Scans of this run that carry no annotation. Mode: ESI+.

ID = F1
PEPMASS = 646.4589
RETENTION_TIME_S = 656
Peak|m/e|I(rel)
1|317.1732|100
2|621.4255|84
3|337.1049|79
4|389.2528|75
5|447.2947|72
6|175.1351|70
7|409.2681|58
8|563.3739|47
9|380.2470|44
10|174.0731|42
11|505.3317|38
12|313.2020|37
13|232.1203|35
14|467.3154|35
15|525.3499|33
16|496.3318|31
17|429.2856|30
18|643.4864|30
END

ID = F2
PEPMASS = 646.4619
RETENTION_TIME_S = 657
Peak|m/e|I(rel)
1|563.3799|100
2|447.2931|92
3|337.1025|81
4|317.1756|75
5|409.2664|75
6|203.0939|64
7|438.2834|62
8|621.4193|61
9|505.3373|61
10|389.2556|58
11|351.2285|46
12|117.0890|45
13|496.3352|44
14|525.3511|41
15|380.2442|40
16|290.1562|39
17|186.1252|38
18|232.1153|38
END

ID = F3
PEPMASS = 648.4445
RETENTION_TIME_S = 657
Peak|m/e|I(rel)
1|648.4451|100
2|337.1081|27
3|447.2935|11
4|621.4219|10
5|496.3358|9
6|505.3319|8
7|389.2545|8
8|174.0734|7
9|203.0947|7
10|232.1151|7
11|338.1094|6
12|563.3773|6
13|117.0909|6
14|380.2513|6
15|438.2905|5
16|564.3771|5
17|409.7711|5
18|313.2026|5
END

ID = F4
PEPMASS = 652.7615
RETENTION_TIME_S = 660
Peak|m/e|I(rel)
1|337.1055|100
2|174.0736|21
3|232.1158|17
4|649.4442|17
5|338.1122|16
6|261.1338|15
7|649.1168|13
8|249.0600|13
9|203.0929|13
10|175.0717|11
11|481.2339|11
12|563.3887|11
13|247.0503|11
14|597.3195|10
15|233.1783|9
16|505.3269|9
17|209.0314|8
18|365.1522|8
END

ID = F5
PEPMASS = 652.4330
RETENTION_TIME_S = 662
Peak|m/e|I(rel)
1|337.1057|100
2|649.1196|44
3|648.7817|42
4|649.4478|28
5|338.1110|22
6|247.0464|19
7|249.0613|16
8|563.3818|16
9|174.0712|15
10|505.3376|13
11|365.1515|12
12|261.1353|12
13|447.2975|12
14|307.1100|11
15|483.2281|11
16|209.0336|10
17|232.1158|10
18|621.4281|10
END

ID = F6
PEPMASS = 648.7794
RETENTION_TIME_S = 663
Peak|m/e|I(rel)
1|648.7785|100
2|337.1067|51
3|232.1153|18
4|563.3806|16
5|621.4239|15
6|505.3318|14
7|447.2954|14
8|117.0916|13
9|204.0919|12
10|249.0620|12
11|174.0729|10
12|175.1362|10
13|203.0950|10
14|438.2920|9
15|351.2233|9
16|496.3304|9
17|186.1244|8
18|389.2530|8
END

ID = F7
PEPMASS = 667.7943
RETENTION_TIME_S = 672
Peak|m/e|I(rel)
1|667.7922|100
2|621.4190|10
3|505.3343|9
4|447.2948|9
5|438.2927|8
6|389.2519|7
7|409.2721|7
8|563.3785|7
9|117.0899|6
10|380.2487|5
11|467.3121|5
12|438.7958|5
13|525.3552|4
14|175.1356|4
15|365.1486|4
16|174.0736|4
17|622.4266|3
18|664.4688|3
END

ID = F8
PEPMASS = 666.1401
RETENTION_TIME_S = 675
Peak|m/e|I(rel)
1|447.2950|100
2|563.3763|71
3|117.0915|61
4|389.2531|51
5|467.3108|49
6|621.4240|48
7|438.2886|45
8|505.3364|45
9|409.2696|45
10|496.3351|43
11|409.7706|42
12|663.4768|41
13|380.2493|37
14|175.1349|37
15|313.1985|29
16|525.3477|29
17|554.3751|29
18|351.2230|28
END

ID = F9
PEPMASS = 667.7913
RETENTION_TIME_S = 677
Peak|m/e|I(rel)
1|667.7928|100
2|447.2945|11
3|438.2897|8
4|505.3345|7
5|389.2516|7
6|409.2693|7
7|621.4217|7
8|117.0907|6
9|380.2507|6
10|467.3060|6
11|563.3781|6
12|175.1320|5
13|622.4207|4
14|496.3330|4
15|155.0798|4
16|351.2284|4
17|371.2421|4
18|467.8176|4
END

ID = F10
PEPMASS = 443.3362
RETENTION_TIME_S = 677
Peak|m/e|I(rel)
1|443.3365|100
2|179.0676|14
3|389.1733|10
4|315.0961|8
5|259.0336|6
6|441.3210|5
7|352.6823|4
8|353.6802|4
9|343.1656|3
10|117.9602|2
11|333.1075|2
12|145.0152|2
13|371.1580|2
END

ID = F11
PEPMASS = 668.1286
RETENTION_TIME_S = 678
Peak|m/e|I(rel)
1|668.1278|100
2|563.3782|14
3|505.3388|14
4|447.2940|11
5|467.3118|9
6|409.2702|9
7|496.3279|8
8|621.4171|8
9|380.2469|8
10|438.2851|7
11|175.1335|7
12|467.8156|6
13|389.2519|6
14|117.0909|5
15|174.0729|5
16|448.2980|5
17|186.1226|5
18|331.2119|4
END

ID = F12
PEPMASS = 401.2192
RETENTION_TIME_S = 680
Peak|m/e|I(rel)
1|399.3108|100
2|352.6807|62
3|353.6769|31
4|353.1807|29
5|354.1797|19
6|264.1017|15
7|191.1439|12
8|147.1165|12
9|248.0710|11
10|325.1498|10
11|266.0990|9
12|324.6523|8
13|116.9722|8
14|265.1108|7
15|354.6794|7
16|115.9618|7
17|344.6653|6
18|163.0792|6
END

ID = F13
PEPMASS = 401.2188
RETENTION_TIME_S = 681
Peak|m/e|I(rel)
1|399.3107|100
2|352.6787|47
3|353.1816|15
4|353.6791|14
5|147.1186|13
6|248.0715|10
7|271.1094|9
8|264.1058|8
9|115.9658|8
10|399.2636|8
11|208.0430|7
12|191.1447|7
13|133.9745|7
14|344.6655|6
15|266.0966|6
16|354.1779|5
17|116.9736|5
18|328.0375|4
END

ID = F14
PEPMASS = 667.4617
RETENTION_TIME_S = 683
Peak|m/e|I(rel)
1|667.4581|100
2|505.3322|9
3|563.3809|8
4|380.2487|7
5|467.3058|7
6|664.4703|7
7|447.2939|6
8|621.4207|6
9|389.2530|6
10|117.0899|5
11|409.7704|5
12|438.2900|5
13|203.0927|5
14|525.3583|5
15|409.2678|4
16|380.7490|4
17|467.8154|4
18|186.1256|4
END

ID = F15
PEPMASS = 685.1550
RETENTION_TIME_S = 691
Peak|m/e|I(rel)
1|447.2923|100
2|679.4606|94
3|505.3333|86
4|389.2544|81
5|409.2682|67
6|621.4236|67
7|438.2889|66
8|563.3794|66
9|117.0913|54
10|380.2487|54
11|525.3488|52
12|157.1236|50
13|175.1337|44
14|380.7548|42
15|215.1454|41
16|448.2971|40
17|351.2296|40
18|331.2119|39
END

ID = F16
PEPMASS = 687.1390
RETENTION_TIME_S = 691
Peak|m/e|I(rel)
1|687.1419|100
2|447.2949|13
3|117.0912|10
4|505.3418|9
5|679.4640|8
6|389.2525|8
7|525.3571|8
8|467.3088|7
9|621.4228|7
10|496.3311|6
11|409.2649|6
12|438.2909|6
13|563.3768|6
14|371.2416|5
15|380.2476|5
16|622.4253|4
17|175.1345|4
18|331.2079|4
END

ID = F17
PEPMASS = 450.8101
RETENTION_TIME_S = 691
Peak|m/e|I(rel)
1|228.2322|100
2|449.3059|60
3|448.2904|45
END

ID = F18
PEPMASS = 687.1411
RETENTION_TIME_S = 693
Peak|m/e|I(rel)
1|687.1409|100
2|447.2973|10
3|563.3801|8
4|117.0911|7
5|505.3401|6
6|438.2925|6
7|467.3116|5
8|621.4181|5
9|389.2514|5
10|438.7888|5
11|186.1243|5
12|496.3344|5
13|679.4690|4
14|467.8131|4
15|380.2445|4
16|409.7778|4
17|409.2646|4
18|680.4621|4
END

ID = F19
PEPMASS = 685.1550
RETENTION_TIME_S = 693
Peak|m/e|I(rel)
1|409.2677|100
2|447.2964|97
3|679.4625|79
4|563.3807|77
5|621.4211|76
6|467.3114|76
7|438.2932|71
8|117.0898|70
9|389.2519|58
10|175.1352|58
11|505.3423|55
12|554.3756|54
13|380.2521|46
14|496.3253|43
15|186.1218|40
16|244.1698|35
17|467.8178|32
18|157.1050|31
END

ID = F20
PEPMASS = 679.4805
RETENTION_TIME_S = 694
Peak|m/e|I(rel)
1|365.1360|100
2|337.1056|44
3|366.1411|22
4|467.3108|15
5|438.2903|13
6|505.3357|13
7|117.0908|12
8|563.3763|10
9|338.1064|10
10|447.2913|10
11|389.2481|9
12|175.1328|9
13|99.0809|8
14|409.7655|8
15|409.2651|8
16|496.3267|7
17|115.0758|7
18|157.1049|7
END

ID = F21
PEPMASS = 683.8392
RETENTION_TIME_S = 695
Peak|m/e|I(rel)
1|447.2937|100
2|505.3356|81
3|389.2516|73
4|409.2722|72
5|467.3106|66
6|438.2894|65
7|563.3739|61
8|380.2477|61
9|679.4691|57
10|621.4272|54
11|186.1250|51
12|365.1382|48
13|525.3519|47
14|496.3345|45
15|117.0904|42
16|366.1401|42
17|175.1340|40
18|467.8144|35
END

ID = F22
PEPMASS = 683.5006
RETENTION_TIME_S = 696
Peak|m/e|I(rel)
1|467.3135|100
2|447.2944|87
3|679.4606|85
4|366.1420|82
5|380.2459|81
6|409.2709|81
7|621.4239|80
8|505.3383|79
9|365.1373|77
10|563.3792|73
11|438.2903|72
12|389.2527|68
13|117.0904|67
14|525.3486|60
15|371.2438|58
16|438.7903|49
17|186.1269|46
18|467.8166|46
END

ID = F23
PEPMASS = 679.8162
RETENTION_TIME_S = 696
Peak|m/e|I(rel)
1|365.1374|100
2|337.1049|42
3|366.1419|20
4|467.3120|13
5|447.2906|12
6|175.1348|12
7|338.1113|11
8|389.2512|11
9|438.2868|10
10|409.2667|9
11|563.3742|9
12|108.0865|9
13|505.3368|8
14|496.3343|8
15|331.2112|8
16|313.2000|8
17|438.7932|7
18|621.4131|7
END

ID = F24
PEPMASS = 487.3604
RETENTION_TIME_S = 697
Peak|m/e|I(rel)
1|487.3628|100
2|485.3482|11
END

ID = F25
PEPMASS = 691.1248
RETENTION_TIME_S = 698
Peak|m/e|I(rel)
1|687.4772|100
2|687.8093|92
3|688.1437|34
4|687.1370|14
5|679.4612|12
6|621.4199|11
7|249.0681|9
8|539.2665|9
9|688.4812|9
10|203.0955|7
11|262.1356|6
12|174.0748|6
13|563.3858|6
14|657.3479|6
15|447.2946|6
16|481.2389|5
17|597.3260|5
18|309.0929|5
END

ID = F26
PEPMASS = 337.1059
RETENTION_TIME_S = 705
Peak|m/e|I(rel)
1|337.1057|100
2|335.1857|18
3|115.9643|4
END

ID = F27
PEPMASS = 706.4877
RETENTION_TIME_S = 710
Peak|m/e|I(rel)
1|706.4883|100
2|365.1366|49
3|366.1371|8
4|679.4563|7
5|380.2543|7
6|505.3315|6
7|447.2933|6
8|389.2519|6
9|438.2919|6
10|371.2434|5
11|621.4208|5
12|563.3826|5
13|525.3507|5
14|157.1052|4
15|438.7946|4
16|467.3134|4
17|506.3334|4
18|409.7704|4
END

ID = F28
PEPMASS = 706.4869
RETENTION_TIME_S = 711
Peak|m/e|I(rel)
1|706.4882|100
2|365.1380|38
3|447.2940|12
4|366.1399|12
5|409.2675|10
6|563.3799|8
7|496.3301|8
8|679.4609|7
9|505.3364|7
10|621.4183|7
11|438.2850|6
12|389.2518|6
13|380.2479|6
14|467.8146|5
15|467.3140|5
16|117.0912|5
17|438.7904|5
18|175.1319|5
END

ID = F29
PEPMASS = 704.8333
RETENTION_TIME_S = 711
Peak|m/e|I(rel)
1|365.1367|100
2|447.2931|26
3|409.2659|24
4|679.4603|23
5|563.3776|20
6|117.0903|19
7|438.2885|19
8|389.2541|18
9|505.3403|17
10|175.1341|15
11|467.3111|14
12|380.2486|12
13|438.7930|12
14|467.8163|12
15|409.7692|11
16|313.2001|11
17|233.1725|11
18|621.4214|10
END

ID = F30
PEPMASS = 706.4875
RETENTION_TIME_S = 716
Peak|m/e|I(rel)
1|706.4869|100
2|365.1375|24
3|409.2670|9
4|438.2876|7
5|389.2507|7
6|679.4620|6
7|621.4232|6
8|505.3327|6
9|496.3358|5
10|380.2455|5
11|447.2912|5
12|563.3770|5
13|366.1403|5
14|117.0897|4
15|467.3133|4
16|467.8092|4
17|554.3733|4
18|525.3535|4
END

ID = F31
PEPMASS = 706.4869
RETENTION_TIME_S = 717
Peak|m/e|I(rel)
1|706.4879|100
2|365.1378|26
3|438.2895|9
4|467.3133|8
5|409.2696|8
6|679.4659|7
7|496.3291|7
8|447.2946|6
9|563.3803|6
10|505.3378|6
11|380.2490|6
12|621.4176|5
13|389.2503|5
14|525.3525|4
15|117.0905|4
16|366.1411|4
17|409.7727|4
18|157.1035|3
END

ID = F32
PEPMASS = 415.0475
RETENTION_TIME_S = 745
Peak|m/e|I(rel)
1|149.0602|100
2|105.0335|38
3|283.0273|29
4|239.0009|22
5|195.0098|13
6|212.9857|12
7|150.9825|9
8|150.0641|8
9|265.0167|6
10|168.9934|6
11|230.9992|5
12|284.0273|5
13|106.0369|4
14|220.9878|3
15|194.9733|3
END

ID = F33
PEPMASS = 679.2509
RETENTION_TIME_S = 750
Peak|m/e|I(rel)
1|365.1372|100
2|337.1048|49
3|366.1393|22
4|338.1080|10
5|367.1438|6
END

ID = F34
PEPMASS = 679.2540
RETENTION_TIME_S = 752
Peak|m/e|I(rel)
1|365.1379|100
2|337.1062|52
3|366.1413|23
4|338.1094|10
END

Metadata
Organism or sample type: Homo sapiens
Instrument: maXis
Preparation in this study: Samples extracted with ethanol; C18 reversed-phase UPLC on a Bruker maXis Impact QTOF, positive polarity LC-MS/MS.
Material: oral cavity swab
Method: C18 RP-UPLC maXis Impact positive mode
Clinical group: healthy late preterm infant
Repository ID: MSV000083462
